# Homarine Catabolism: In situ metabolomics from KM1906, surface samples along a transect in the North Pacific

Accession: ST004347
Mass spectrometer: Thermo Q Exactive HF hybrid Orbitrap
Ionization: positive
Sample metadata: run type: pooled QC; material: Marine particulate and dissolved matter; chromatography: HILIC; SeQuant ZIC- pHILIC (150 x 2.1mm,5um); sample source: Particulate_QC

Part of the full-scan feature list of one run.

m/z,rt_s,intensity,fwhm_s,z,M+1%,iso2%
196.080,560,2.7e4,7,-,-,-
167.107,560,2.3e4,14,-,-,-
179.074,561,4.0e4,5,-,-,-
149.117,561,3.2e4,10,-,-,-
183.996,561,2.9e4,8,-,-,-
186.113,562,1.5e5,18,-,-,-
734.044,562,6.6e4,32,-,-,-
187.108,562,5.8e4,14,-,-,-
101.108,562,4.2e4,39,-,-,-
475.551,562,2.7e4,7,-,-,-
161.092,563,5.6e4,25,-,-,-
153.091,563,3.6e4,12,-,-,-
160.133,564,1.9e5,10,-,-,-
156.033,564,7.0e4,28,-,-,-
216.095,564,6.4e4,45,-,-,-
269.976,564,5.0e4,25,-,-,-
118.123,564,4.7e4,35,-,-,-
203.139,564,4.3e4,33,-,-,-
178.123,564,3.7e4,21,-,-,-
164.092,564,3.6e4,5,-,-,-
234.041,564,3.4e4,18,-,-,-
314.544,564,3.3e4,6,-,-,-
157.097,565,1.2e5,14,-,-,-
234.134,565,7.8e4,16,-,-,-
240.109,565,6.9e4,20,-,-,-
181.122,565,2.6e4,7,-,-,-
286.045,565,2.5e4,6,-,-,-
244.094,566,1.1e5,20,-,-,-
259.129,566,5.8e4,13,-,-,-
198.185,566,4.5e4,9,-,-,-
343.041,566,4.4e4,8,-,-,-
185.117,566,2.3e4,10,-,-,-
661.063,566,4.5e4,10,-,-,-
341.009,566,4.4e4,17,-,-,-
506.010,566,3.7e4,16,-,-,-
109.076,566,2.7e4,5,-,-,-
296.606,567,1.3e5,21,2,45,-
172.133,567,7.8e4,22,-,-,-
295.129,567,5.8e4,18,-,-,-
124.007,567,5.2e4,36,-,-,-
